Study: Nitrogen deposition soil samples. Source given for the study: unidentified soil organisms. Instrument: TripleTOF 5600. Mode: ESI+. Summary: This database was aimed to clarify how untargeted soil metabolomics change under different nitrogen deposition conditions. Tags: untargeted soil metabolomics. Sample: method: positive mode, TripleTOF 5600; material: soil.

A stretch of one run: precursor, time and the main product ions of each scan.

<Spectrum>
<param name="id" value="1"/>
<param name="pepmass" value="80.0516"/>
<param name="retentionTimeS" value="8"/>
<mass>80.0542 78.0379 53.0425 51.0276 50.0214</mass>
<intensity>100 13 15 5 4</intensity>
</Spectrum>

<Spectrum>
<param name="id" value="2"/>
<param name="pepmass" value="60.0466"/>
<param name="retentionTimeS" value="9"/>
<mass>44.0307 44.0186 43.0225 42.8915 42.0394 41.9120 40.0346</mass>
<intensity>10 17 35 3 100 3 5</intensity>
</Spectrum>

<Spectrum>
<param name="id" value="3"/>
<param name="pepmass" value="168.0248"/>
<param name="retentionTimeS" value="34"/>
<mass>127.0214 126.9989 113.9747 110.0123 99.0300 85.9721 83.0358 68.9838 66.0216</mass>
<intensity>100 60 5 5 15 71 62 28 4</intensity>
</Spectrum>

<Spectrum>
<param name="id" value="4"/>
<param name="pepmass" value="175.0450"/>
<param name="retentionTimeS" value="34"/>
<mass>116.0111 86.9936 85.0334 85.0132 84.9608 74.9290 70.9816 69.9843 68.9830</mass>
<intensity>5 27 19 9 9 3 11 8 100</intensity>
</Spectrum>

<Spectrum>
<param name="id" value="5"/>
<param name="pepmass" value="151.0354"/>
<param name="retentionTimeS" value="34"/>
<mass>114.9875 110.0090 96.9897 86.9930 82.0149 68.9833 66.0205</mass>
<intensity>18 18 4 8 2 100 17</intensity>
</Spectrum>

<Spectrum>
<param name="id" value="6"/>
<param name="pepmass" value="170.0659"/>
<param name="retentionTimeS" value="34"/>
<mass>129.0414 111.0085 110.0072 87.9715 87.9664 86.9919 83.0208 69.9882 68.9834 67.0257 66.0216 41.0410</mass>
<intensity>8 4 18 6 2 29 8 3 100 11 9 4</intensity>
</Spectrum>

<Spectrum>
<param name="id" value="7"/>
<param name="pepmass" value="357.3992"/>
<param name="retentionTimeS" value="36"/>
<mass>232.9218 214.9177 198.9373 170.9237 158.9232 140.9163 124.9392 112.9898 96.9252 84.9601</mass>
<intensity>9 100 41 25 8 39 3 3 7 40</intensity>
</Spectrum>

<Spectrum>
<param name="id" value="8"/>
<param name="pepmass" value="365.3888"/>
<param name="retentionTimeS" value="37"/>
<mass>344.8822 214.9170 170.9294 158.9282 140.9187 96.9299 84.9599</mass>
<intensity>19 100 6 7 57 5 10</intensity>
</Spectrum>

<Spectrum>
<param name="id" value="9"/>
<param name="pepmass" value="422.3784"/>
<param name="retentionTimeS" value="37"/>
<mass>344.8877 344.8665 215.9224 214.9182 198.9417 186.9209 170.9297 158.9353 140.9186 84.9684 84.9577</mass>
<intensity>46 17 13 100 15 2 9 16 45 5 12</intensity>
</Spectrum>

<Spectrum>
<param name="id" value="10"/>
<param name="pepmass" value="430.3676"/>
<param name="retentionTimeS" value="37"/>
<mass>344.8717 214.9163 186.9187 170.9382 170.9204 140.9171 96.9238 84.9630</mass>
<intensity>50 100 13 5 30 19 4 7</intensity>
</Spectrum>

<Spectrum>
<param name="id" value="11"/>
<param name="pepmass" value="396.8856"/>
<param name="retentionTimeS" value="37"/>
<mass>297.9420 259.9360 214.9202 144.9208 110.9756 84.9592</mass>
<intensity>9 41 100 24 21 5</intensity>
</Spectrum>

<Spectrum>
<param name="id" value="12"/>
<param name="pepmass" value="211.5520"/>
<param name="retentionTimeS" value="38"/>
<mass>201.0058 189.0059 185.0130 182.9939 170.9937 164.9891 160.0054 158.9962 131.0156 124.9922 115.0391 112.9897 110.9743 110.0128 101.0083 99.9785 98.9763 97.9708 97.0299 93.0103 92.0030 85.0296 84.9616 73.0317 71.9564 69.0355 68.9652 56.9669</mass>
<intensity>13 5 6 8 13 4 4 36 5 7 5 4 27 5 4 4 100 4 19 5 5 19 7 11 4 5 6 6</intensity>
</Spectrum>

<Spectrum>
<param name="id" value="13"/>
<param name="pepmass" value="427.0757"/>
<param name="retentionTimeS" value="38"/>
<mass>427.0735 399.0769 381.0701 321.0507 307.0284 279.0385 265.0247 261.0274 243.0430 243.0191 231.0184 219.0159 213.0057 205.0017 201.0071 185.0062 182.9962 170.9957 158.9967 156.9790 152.9879 144.9801 143.0018 140.9859 124.9923 110.9742 98.9757 94.9846</mass>
<intensity>93 5 100 24 2 2 2 96 3 38 10 5 3 2 28 2 46 18 26 2 4 6 9 13 5 9 34 2</intensity>
</Spectrum>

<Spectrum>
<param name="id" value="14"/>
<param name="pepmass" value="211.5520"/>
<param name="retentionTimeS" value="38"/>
<mass>182.9985 170.9980 158.9945 140.9877 134.9704 131.0205 127.0426 124.9888 112.9914 110.9741 109.0263 101.0061 98.9750 97.9686 97.0278 85.0278 84.9562 82.9830 81.0336 73.0293 71.9521 71.0168 69.0338 68.9665 56.9667 45.0366 43.0212 40.9743</mass>
<intensity>6 4 6 4 3 3 3 4 5 30 3 4 100 4 4 12 3 5 4 4 15 3 11 18 14 7 4 3</intensity>
</Spectrum>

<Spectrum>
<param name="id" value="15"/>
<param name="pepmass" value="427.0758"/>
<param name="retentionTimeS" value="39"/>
<mass>427.0711 399.0955 399.0749 381.0651 321.0490 307.0311 303.0363 279.0375 273.0344 265.0172 261.0269 243.0169 231.0165 219.0172 213.0007 206.0398 201.0058 182.9955 170.9944 158.9955 152.9851 144.9782 143.0023 140.9855 124.9903 110.9749 98.9754 84.9587</mass>
<intensity>64 3 4 62 34 3 3 3 2 4 100 95 9 6 2 3 31 86 21 27 5 5 12 13 9 10 53 2</intensity>
</Spectrum>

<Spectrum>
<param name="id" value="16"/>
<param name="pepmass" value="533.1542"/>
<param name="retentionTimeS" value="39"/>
<mass>533.1553 441.0941 381.0687 362.0968 321.0498 281.0695 279.0413 272.0650 263.0641 261.0279 243.0195 231.0161 219.0162 200.0432 191.0387 190.0592 190.0480 182.9975 182.0329 170.9966 161.0249 158.9966 145.0505 127.0377 98.9757 97.0274 85.0292 73.0302</mass>
<intensity>6 7 17 100 5 35 3 18 2 8 5 4 5 7 15 2 2 4 9 4 2 5 4 3 2 3 6 2</intensity>
</Spectrum>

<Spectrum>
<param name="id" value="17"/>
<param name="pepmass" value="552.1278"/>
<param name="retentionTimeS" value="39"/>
<mass>552.1293 492.6011 492.1044 381.0661 362.1044 325.1023 321.0464 291.0372 279.0455 270.0332 261.0264 249.0249 240.0231 231.0163 219.0199 210.0113 201.0060 195.0024 191.0423 189.0041 180.0020 170.9981 164.9934 158.9980 155.9940 149.9887 134.9840 98.9752</mass>
<intensity>100 6 4 70 16 5 22 36 9 52 11 6 47 23 7 25 25 6 5 11 59 8 9 9 5 16 4 6</intensity>
</Spectrum>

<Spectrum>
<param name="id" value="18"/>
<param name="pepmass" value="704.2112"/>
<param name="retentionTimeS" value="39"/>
<mass>533.6503 533.1548 515.1056 443.1346 443.1133 441.0916 381.0704 362.0961 321.0485 281.0707 279.0410 272.0665 263.0615 261.0294 243.0193 219.0193 201.0078 200.0429 191.0396 182.0312 171.0010 161.0317 145.0473 127.0366 97.0292 85.0287</mass>
<intensity>12 45 3 1 2 4 9 100 3 26 3 12 2 3 2 2 2 4 6 4 2 1 1 1 1 1</intensity>
</Spectrum>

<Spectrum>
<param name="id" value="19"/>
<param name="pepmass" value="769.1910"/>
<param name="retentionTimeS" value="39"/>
<mass>724.1900 723.2401 723.1833 603.1703 603.1448 501.0910 441.1189 441.0872 427.0751 399.0914 381.0670 365.1054 365.0812 321.0493 261.0278 243.0201 203.0535 170.9977 158.9953</mass>
<intensity>4 3 100 5 5 1 4 24 71 1 35 22 2 8 13 4 3 1 3</intensity>
</Spectrum>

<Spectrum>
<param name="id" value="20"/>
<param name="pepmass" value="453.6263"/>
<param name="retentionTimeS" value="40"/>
<mass>321.0433 294.0421 283.0673 283.0287 282.0707 282.0315 240.0207 202.0806 202.0450 191.0365 184.0630 183.0064 178.9289 170.9943 160.0683 158.9978 143.0026 140.9873 128.9880 127.0355 124.9912 110.9753 109.0290 104.1063 98.9747 86.0993 85.0300 73.0310</mass>
<intensity>5 16 30 6 11 100 15 10 5 4 21 8 6 4 6 4 6 6 14 5 10 11 5 37 15 7 16 8</intensity>
</Spectrum>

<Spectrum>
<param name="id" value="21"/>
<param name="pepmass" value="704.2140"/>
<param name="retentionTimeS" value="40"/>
<mass>704.2191 649.1427 649.1283 533.6543 533.1523 515.0981 443.1197 381.0691 362.1634 362.0963 321.0518 281.0697 280.1998 279.0410 272.0658 263.0617 261.0417 243.0208 219.0175 200.0470 191.0400 182.0313 163.0597 145.0517 127.0383 97.0293 85.0292</mass>
<intensity>2 2 2 10 47 1 1 8 2 100 2 22 2 2 12 2 1 2 2 3 5 5 3 3 2 1 2</intensity>
</Spectrum>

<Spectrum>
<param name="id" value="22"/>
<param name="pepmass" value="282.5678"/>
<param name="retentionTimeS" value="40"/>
<mass>240.0220 226.9473 202.0728 201.0071 184.0661 178.9336 178.0668 160.0626 159.0021 158.0495 143.0031 140.9870 136.9227 128.9850 124.9913 110.9746 105.1066 104.1071 102.9665 102.0947 98.9750 97.0287 86.0957 85.0278 81.0350 73.0288 68.9650 56.9665</mass>
<intensity>4 4 14 8 13 11 4 4 10 7 11 6 7 18 4 22 4 100 6 8 99 12 5 18 7 4 3 6</intensity>
</Spectrum>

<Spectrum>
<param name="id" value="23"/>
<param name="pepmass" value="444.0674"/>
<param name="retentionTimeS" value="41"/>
<mass>444.0644 381.0740 321.0468 303.0340 282.0136 279.0399 264.0050 261.0284 243.0170 231.0141 221.9878 219.0224 213.0058 201.0053 182.9957 180.0003 177.0026 170.9958 161.9721 158.9963 152.9883 143.0024 140.9848 124.9909 112.9918 110.9755 98.9757 85.0268</mass>
<intensity>100 23 17 3 26 5 5 61 56 3 4 2 4 22 38 3 2 18 2 47 4 6 9 6 2 6 42 2</intensity>
</Spectrum>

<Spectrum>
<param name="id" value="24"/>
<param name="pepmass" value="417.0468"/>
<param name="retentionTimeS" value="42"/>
<mass>417.0484 399.0786 381.0714 321.0515 273.0259 261.0287 254.9983 243.0175 242.9968 219.0216 201.0039 189.0092 182.9963 170.9962 158.9963 152.9857 143.0017 140.9965 140.9863 124.9981 124.9889 112.9920 110.9763 98.9751 85.0271 69.0352</mass>
<intensity>26 7 96 39 12 100 12 93 4 2 31 7 83 57 84 8 12 3 16 2 14 8 14 84 5 2</intensity>
</Spectrum>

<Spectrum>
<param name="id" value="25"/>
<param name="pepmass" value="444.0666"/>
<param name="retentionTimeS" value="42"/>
<mass>444.0613 399.0808 381.0874 381.0670 321.0496 300.0200 282.0098 279.0382 263.9957 261.0277 243.0154 231.0208 219.0166 213.0109 203.0195 201.0061 182.9958 170.9936 158.9962 152.9879 152.9784 143.0005 140.9830 127.0376 124.9919 110.9754 98.9750 84.9616</mass>
<intensity>100 2 3 17 15 2 22 4 7 55 49 8 6 1 1 17 40 20 48 1 1 11 7 1 6 11 31 5</intensity>
</Spectrum>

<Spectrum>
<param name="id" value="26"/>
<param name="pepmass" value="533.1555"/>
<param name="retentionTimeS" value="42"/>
<mass>441.0963 417.0565 400.0817 382.0804 381.0740 362.0983 281.0722 272.0635 261.0310 243.0215 219.0155 201.0099 200.0475 191.0417 190.0506 182.0280 170.9969 161.0297 158.9998 146.0263 145.0472 143.0179 138.0545 127.0431 97.0273 85.0298 73.0325 61.0296</mass>
<intensity>22 2 2 11 16 100 63 16 9 8 9 7 15 16 4 4 8 7 12 5 7 5 8 6 7 11 9 2</intensity>
</Spectrum>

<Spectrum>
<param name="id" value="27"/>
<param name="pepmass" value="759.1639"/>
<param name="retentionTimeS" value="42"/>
<mass>759.1552 723.1808 603.1317 441.0891 441.0580 417.0432 381.0693 381.0551 365.0887 321.0466 261.0284 243.0135 201.0067 184.0631 171.0021 145.0528</mass>
<intensity>34 100 8 21 2 50 43 7 1 14 14 9 2 1 2 2</intensity>
</Spectrum>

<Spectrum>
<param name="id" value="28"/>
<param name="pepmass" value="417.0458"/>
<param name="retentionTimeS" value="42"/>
<mass>417.0492 381.0916 381.0658 321.0468 261.0273 243.0147 231.0180 219.0216 201.0049 182.9968 170.9957 158.9958 142.9992 140.9860 124.9891 110.9760 109.0305 98.9754 91.0386 85.0289</mass>
<intensity>30 3 57 17 100 63 3 2 26 63 26 40 15 14 4 18 7 46 1 13</intensity>
</Spectrum>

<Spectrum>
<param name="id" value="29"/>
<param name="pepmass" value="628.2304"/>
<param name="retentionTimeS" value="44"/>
<mass>360.1453 325.1256 325.1090 289.0941 286.1157 285.0044 198.0972 163.0577 145.0481 127.0347 85.0289</mass>
<intensity>51 9 20 8 52 17 7 100 52 3 23</intensity>
</Spectrum>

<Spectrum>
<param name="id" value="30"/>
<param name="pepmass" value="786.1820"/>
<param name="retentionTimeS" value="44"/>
<mass>786.1844 723.2128 723.1834 723.1608 603.1345 444.0613 381.0719 365.1014 321.0521 321.0395 282.0148 264.0076 261.0256 243.0351 158.9906</mass>
<intensity>22 5 5 3 3 100 12 2 2 1 10 1 15 2 3</intensity>
</Spectrum>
